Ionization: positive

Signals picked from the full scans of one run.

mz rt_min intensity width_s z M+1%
634.879 17.65 3.0e1 6 - -
838.855 17.65 1.9e1 6 - -
494.473 17.65 1.6e1 8 - -
938.771 17.66 1.3e1 4 - -
770.850 17.67 2.5e1 6 - -
539.533 17.67 2.4e1 6 - -
601.544 17.67 2.2e1 9 - -
537.919 17.67 2.1e1 4 - -
577.532 17.67 3.0e1 3 - -
551.522 17.67 2.9e1 6 - -
534.507 17.67 2.3e1 7 - -
714.684 17.67 2.2e1 4 - -
653.690 17.67 1.8e1 4 - -
613.526 17.67 1.6e1 4 - -
617.583 17.68 2.9e1 4 - -
512.522 17.68 2.0e1 6 - -
530.463 17.68 1.2e1 3 - -
273.170 17.69 3.6e1 5 - -
595.598 17.69 3.0e1 4 - -
726.667 17.69 1.7e1 4 - -
491.434 17.69 1.1e1 5 - -
865.653 17.69 7.1e0 4 - -
129.990 17.70 3.4e1 14 - -
566.883 17.70 3.1e1 5 - -
639.662 17.70 2.0e1 4 - -
462.858 17.70 1.8e1 7 - -
494.483 17.70 1.6e1 5 - -
839.640 17.70 7.6e0 5 - -
798.684 17.71 2.1e1 7 - -
514.548 17.71 1.2e1 3 - -
565.549 17.72 3.3e1 5 - -
540.553 17.72 2.9e1 7 - -
615.563 17.72 2.4e1 5 - -
521.481 17.72 1.9e1 5 - -
710.677 17.72 1.2e1 6 - -
573.521 17.72 2.0e1 3 - -
653.567 17.72 1.8e1 4 - -
486.517 17.72 9.1e0 4 - -
516.464 17.72 6.1e0 3 - -
273.174 17.73 3.2e1 5 - -
526.543 17.73 2.7e1 6 - -
533.485 17.73 1.8e1 6 - -
707.722 17.73 1.3e1 7 - -
630.586 17.74 2.8e1 5 - -
546.492 17.74 2.3e1 7 - -
519.467 17.74 1.6e1 5 - -
901.728 17.74 1.2e1 3 - -
481.456 17.74 1.0e1 6 - -
724.639 17.74 9.1e0 5 - -
752.707 17.74 7.4e0 4 - -
477.416 17.74 7.1e0 4 - -
550.538 17.75 3.4e1 8 - -
644.610 17.75 3.1e1 6 - -
670.623 17.75 2.0e1 4 - -
572.515 17.75 2.0e1 4 - -
526.423 17.75 8.2e0 5 - -
475.400 17.75 7.1e0 3 - -
584.621 17.76 2.2e1 6 - -
669.644 17.76 1.7e1 5 - -
504.442 17.76 1.3e1 4 - -
563.525 17.77 2.9e1 4 - -
544.503 17.77 1.8e1 4 - -
902.719 17.77 1.7e1 4 - -
145.991 17.78 3.5e1 4 - -
638.661 17.78 3.0e1 4 - -
647.616 17.78 2.6e1 7 - -
498.524 17.78 1.8e1 4 - -
535.492 17.78 2.7e1 4 - -
813.658 17.78 1.0e1 4 - -
157.087 17.78 9.1e0 7 - -
484.835 17.81 3.2e1 2 - -
633.655 17.81 2.1e1 5 - -
439.799 17.82 3.2e1 3 - -
445.806 17.83 3.2e1 4 - -
244.888 17.83 2.9e1 3 - -
180.992 17.83 1.9e1 5 - -
158.007 17.83 3.6e1 3 - -
363.799 17.83 2.2e1 6 - -
520.717 17.84 3.0e1 4 - -
246.869 17.84 2.5e1 4 - -
268.892 17.84 1.9e1 2 - -
127.967 17.84 1.9e1 3 - -
130.009 17.84 1.7e1 4 - -
328.885 17.86 1.2e1 5 - -
139.472 17.86 8.5e0 3 - -
113.016 17.87 1.5e1 5 - -
353.832 17.88 3.2e1 4 - -
598.638 17.88 1.3e1 3 - -
458.740 17.88 2.6e1 3 - -
374.796 17.88 2.3e1 3 - -
294.873 17.89 2.5e1 3 - -
155.971 17.89 1.5e1 3 - -
398.761 17.90 1.3e1 3 - -
480.717 17.90 9.9e0 5 - -
127.969 17.91 1.8e1 11 - -
214.888 17.91 1.7e1 4 - -
204.968 17.91 1.3e1 4 - -
176.979 17.93 1.5e1 4 - -
117.967 17.93 1.0e1 5 - -
102.018 17.94 1.0e1 4 - -
525.715 17.94 2.1e1 7 - -
421.813 17.94 1.6e1 5 - -
185.994 17.94 1.1e1 5 - -
541.682 17.94 8.1e0 8 - -
325.837 17.94 7.7e0 3 - -
201.010 17.95 3.3e1 9 - -
146.980 17.95 2.1e1 8 - -
103.956 17.95 1.2e1 7 - -
236.947 17.95 9.1e0 5 - -
523.720 17.95 9.1e0 4 - -
140.959 17.96 3.1e1 8 - -
406.797 17.96 2.3e1 4 - -
126.962 17.97 3.0e1 7 - -
276.898 17.97 2.9e1 6 - -
163.995 17.97 1.8e1 3 - -
435.735 17.97 1.4e1 4 - -
365.801 17.97 1.1e1 4 - -
253.837 17.97 1.0e1 4 - -
131.974 17.98 2.8e1 6 - -
109.021 17.98 1.7e1 16 - -
125.474 17.98 1.0e1 11 - -
321.903 17.99 1.0e1 5 - -
176.977 17.99 1.0e1 4 - -
144.986 17.99 3.3e1 10 - -
295.882 17.99 1.8e1 4 - -
185.920 17.99 1.5e1 5 - -
375.807 17.99 1.2e1 4 - -
410.790 17.99 1.0e1 4 - -
113.860 18.00 6.4e0 5 - -
102.008 18.00 6.1e0 3 - -
286.888 18.01 1.1e1 4 - -
244.873 18.02 2.6e1 6 - -
125.969 18.02 1.2e1 4 - -
359.810 18.02 1.1e1 8 - -
186.421 18.02 8.1e0 6 - -
110.521 18.03 3.2e1 10 - -
184.987 18.03 3.1e1 9 - -
183.992 18.03 2.3e1 6 - -
361.796 18.03 1.7e1 5 - -
513.835 18.03 9.1e0 4 - -
481.717 18.05 1.8e1 5 - -
185.924 18.05 1.0e1 3 - -
134.477 18.05 7.1e0 3 - -
108.958 18.05 7.9e0 4 - -
417.818 18.05 5.4e0 5 - -
528.691 18.05 5.1e0 9 - -
462.838 18.05 3.0e0 4 - -
230.902 18.06 1.9e1 4 - -
129.955 18.06 1.0e1 4 - -
238.369 18.07 1.7e1 4 - -
306.900 18.07 7.1e0 8 - -
240.359 18.07 4.1e0 3 - -
780.509 18.07 3.0e0 4 - -
248.877 18.08 1.5e1 5 - -
101.964 18.08 9.1e0 5 - -
142.919 18.08 3.0e0 4 - -
149.953 18.09 1.8e1 5 - -
291.871 18.09 1.5e1 5 - -
452.816 18.09 3.4e0 3 - -
100.512 18.10 1.6e1 11 - -
234.948 18.10 1.0e1 3 - -
471.782 18.10 9.1e0 7 - -
180.997 18.10 8.3e0 5 - -
183.987 18.10 2.0e1 7 - -
126.973 18.10 2.0e1 9 - -
286.914 18.10 7.9e0 5 - -
213.882 18.11 9.1e0 6 - -
140.962 18.12 2.0e1 4 - -
127.456 18.12 1.2e1 5 - -
117.941 18.13 2.3e1 9 - -
138.983 18.14 9.1e0 4 - -
351.850 18.14 4.1e0 6 - -
153.976 18.14 2.4e0 5 - -
112.020 18.15 2.2e1 7 - -
158.002 18.15 8.6e0 10 - -
102.509 18.15 5.1e0 5 - -
117.935 18.16 2.8e1 17 - -
105.961 18.16 6.1e0 5 - -
480.716 18.17 1.8e1 3 - -
100.013 18.17 9.1e0 5 - -
100.508 18.18 1.6e1 5 - -
151.951 18.18 8.6e0 5 - -
165.444 18.18 5.1e0 3 - -
155.978 18.19 1.3e1 4 - -
102.506 18.19 3.0e0 6 - -
289.910 18.20 6.8e0 3 - -
125.967 18.20 6.4e0 5 - -
225.883 18.20 4.3e0 4 - -
101.012 18.20 4.1e0 2 - -
304.899 18.21 1.9e1 5 - -
112.017 18.21 1.6e1 2 - -
248.866 18.21 1.1e1 5 - -
100.929 18.21 4.1e0 6 - -
363.801 18.21 3.5e1 3 - -
404.811 18.21 8.1e0 3 - -
161.970 18.21 5.1e0 3 - -
140.995 18.22 1.9e1 11 - -
453.785 18.22 1.8e1 4 - -
407.784 18.22 4.1e0 4 - -
523.723 18.23 5.1e0 2 - -
114.507 18.23 2.0e0 4 - -
129.950 18.24 8.1e0 10 - -
208.946 18.24 3.0e0 4 - -
127.975 18.25 4.1e0 5 - -
141.853 18.25 3.0e0 5 - -
193.925 18.26 1.5e1 3 - -
136.958 18.26 2.0e0 5 - -
408.794 18.27 3.5e1 8 - -
126.972 18.27 1.6e1 5 - -
136.465 18.27 4.1e0 5 - -
263.869 18.28 3.1e1 4 - -
101.047 18.28 2.0e0 6 - -
303.894 18.29 1.6e1 3 - -
124.952 18.30 5.6e0 6 - -
110.977 18.30 3.0e0 5 - -
158.013 18.31 8.1e0 4 - -
414.747 18.31 7.1e0 5 - -
111.022 18.32 2.3e1 6 - -
137.964 18.32 8.1e0 4 - -
169.982 18.32 7.1e0 3 - -
130.007 18.32 6.1e0 5 - -
412.762 18.32 4.3e0 4 - -
410.782 18.32 6.1e0 5 - -
145.936 18.33 3.2e1 6 - -
100.509 18.34 9.1e0 3 - -
521.746 18.34 3.0e0 3 - -
118.945 18.35 1.6e1 4 - -
335.808 18.35 4.1e0 4 - -
135.949 18.36 1.2e1 3 - -
100.957 18.37 3.0e0 3 - -
146.985 18.37 2.9e0 5 - -
100.932 18.38 7.1e0 6 - -
137.969 18.38 7.1e0 6 - -
156.970 18.39 1.5e1 5 - -
453.786 18.40 1.3e1 6 - -
149.949 18.40 1.1e1 2 - -
148.978 18.40 3.0e0 4 - -
161.990 18.40 2.0e0 5 - -
131.973 18.41 1.1e1 4 - -
111.025 18.42 1.7e1 3 - -
144.963 18.42 7.1e0 5 - -
155.971 18.42 5.1e0 5 - -
101.966 18.42 5.1e0 3 - -
288.895 18.42 4.1e0 2 - -
140.996 18.43 1.0e1 5 - -
261.884 18.43 7.1e0 5 - -
106.960 18.43 2.0e0 4 - -
262.857 18.43 1.2e1 4 - -
169.986 18.47 6.1e0 4 - -
126.979 18.47 6.1e0 6 - -
145.933 18.48 3.2e1 7 - -
262.852 18.48 8.2e0 5 - -
111.021 18.48 8.1e0 6 - -
126.950 18.48 3.0e0 3 - -
115.106 18.48 3.0e0 4 - -
142.549 18.48 2.0e0 4 - -
363.805 18.49 9.2e0 4 - -
130.007 18.49 4.1e0 4 - -
114.973 18.49 2.0e1 2 - -
160.982 18.49 3.0e0 5 - -
471.804 18.50 7.1e0 6 - -
153.956 18.50 6.1e0 4 - -
246.865 18.51 3.2e1 9 - -
241.891 18.51 1.7e1 6 - -
116.952 18.51 5.1e0 9 - -
195.917 18.52 1.0e1 7 - -
110.022 18.52 6.1e0 3 - -
160.982 18.52 3.0e0 5 - -
182.984 18.53 3.4e1 9 - -
420.793 18.53 4.1e0 4 - -
146.940 18.54 1.8e1 8 - -
101.963 18.54 5.1e0 5 - -
107.954 18.56 1.1e1 11 - -
115.947 18.56 3.0e0 3 - -
408.790 18.58 2.8e1 5 - -
185.985 18.58 6.1e0 5 - -
103.957 18.58 5.1e0 4 - -
126.977 18.58 5.1e0 3 - -
111.026 18.59 6.1e0 4 - -
111.978 18.60 2.0e1 7 - -
137.967 18.60 5.1e0 7 - -
102.090 18.60 4.1e0 4 - -
142.962 18.61 2.9e1 7 - -
117.937 18.61 2.6e1 7 - -
272.891 18.61 3.0e0 4 - -
111.972 18.63 9.1e0 5 - -
135.946 18.64 2.3e1 9 - -
125.970 18.64 5.1e0 4 - -
101.970 18.65 6.1e0 5 - -
193.923 18.65 6.1e0 3 - -
145.932 18.65 3.6e1 7 - -
105.967 18.65 3.0e0 9 - -
364.780 18.66 3.0e0 4 - -
241.883 18.67 1.4e1 8 - -
246.865 18.68 2.0e1 4 - -
158.012 18.68 8.1e0 4 - -
114.967 18.70 1.5e1 11 - -
143.960 18.71 3.3e1 7 - -
117.935 18.71 3.0e1 8 - -
100.937 18.72 1.0e1 3 - -
116.982 18.73 4.1e0 3 - -
147.950 18.74 6.1e0 3 - -
111.027 18.74 5.1e0 8 - -
142.963 18.76 2.6e1 14 - -
195.916 18.76 7.1e0 5 - -
100.931 18.77 1.0e1 6 - -
260.868 18.77 3.6e0 5 - -
141.000 18.78 7.1e0 3 - -
136.953 18.78 5.1e0 4 - -
163.945 18.79 1.7e1 2 - -
154.968 18.79 1.0e1 3 - -
102.097 18.79 6.1e0 4 - -
258.893 18.81 2.7e1 7 - -
241.881 18.81 1.3e1 3 - -
303.883 18.81 1.0e1 8 - -
112.954 18.81 8.1e0 4 - -
124.961 18.81 2.0e0 5 - -
148.989 18.81 2.0e0 4 - -
152.973 18.81 2.0e0 5 - -
135.947 18.82 2.3e1 6 - -
107.950 18.82 1.3e1 7 - -
149.025 18.82 3.0e0 4 - -
262.853 18.83 1.2e1 6 - -
184.995 18.83 1.1e1 3 - -
100.937 18.84 1.2e1 6 - -
115.940 18.87 3.0e0 2 - -
139.970 18.87 2.1e1 4 - -
157.995 18.87 9.6e0 7 - -
304.893 18.88 3.0e0 4 - -
114.967 18.89 1.1e1 5 - -
199.185 18.89 2.0e0 3 - -
159.971 18.90 1.8e1 4 - -
106.988 18.91 3.0e0 4 - -
112.958 18.92 9.1e0 9 - -
107.958 18.93 1.1e1 7 - -
410.785 18.93 3.0e0 4 - -
236.947 18.93 5.1e0 5 - -
131.931 18.93 2.0e0 5 - -
101.969 18.94 6.1e0 5 - -
193.935 18.94 4.1e0 4 - -
408.799 18.95 8.1e0 3 - -
149.958 18.97 8.1e0 4 - -
144.958 18.97 4.1e0 3 - -
146.941 18.98 1.7e1 12 - -
156.967 18.98 9.1e0 6 - -
139.964 18.99 2.0e1 8 - -
116.960 18.99 5.2e0 5 - -
287.900 18.99 5.1e0 5 - -
252.878 19.00 4.1e0 5 - -
243.870 19.03 2.0e0 5 - -
135.950 19.03 3.3e1 4 - -
186.961 19.03 2.5e1 8 - -
186.955 19.06 2.4e1 5 - -
111.033 19.06 7.1e0 5 - -
145.930 19.08 2.5e1 11 - -
100.936 19.08 1.2e1 11 - -
130.968 19.09 2.6e1 3 - -
256.901 19.09 2.0e0 5 - -
135.946 19.09 3.4e1 12 - -
102.090 19.09 7.1e0 5 - -
280.877 19.10 2.0e0 5 - -
107.952 19.13 1.7e1 16 - -
140.968 19.13 7.1e0 5 - -
105.933 19.13 5.1e0 4 - -
105.951 19.14 5.1e0 5 - -
262.867 19.15 1.2e1 3 - -
163.944 19.16 2.4e1 4 - -
297.087 19.16 3.0e0 4 - -
137.965 19.18 7.1e0 2 - -
195.919 19.19 8.1e0 5 - -
111.030 19.19 6.1e0 4 - -
135.950 19.21 2.5e1 6 - -
109.977 19.21 2.0e0 4 - -
142.963 19.22 1.7e1 4 - -
186.960 19.24 2.9e1 4 - -
128.027 19.25 3.0e0 7 - -
117.936 19.25 3.1e1 3 - -
116.950 19.26 7.0e0 5 - -
101.967 19.26 5.1e0 4 - -
139.023 19.26 4.1e0 6 - -
102.019 19.26 3.0e0 6 - -
179.066 19.27 3.0e0 4 - -
241.884 19.28 1.0e1 3 - -
154.962 19.29 6.1e0 5 - -
129.952 19.29 4.1e0 4 - -
102.088 19.29 3.5e0 4 - -
146.942 19.30 1.4e1 8 - -
102.092 19.30 7.1e0 8 - -
391.280 19.30 4.1e0 4 - -
155.002 19.31 8.3e0 4 - -
106.996 19.31 5.1e0 3 - -
303.888 19.32 8.1e0 5 - -
156.971 19.32 5.1e0 6 - -
101.037 19.34 2.0e0 5 - -
129.037 19.35 3.0e0 5 - -
186.962 19.36 2.7e1 5 - -
106.988 19.38 5.9e0 3 - -
100.940 19.40 7.1e0 5 - -
116.952 19.40 5.1e0 7 - -
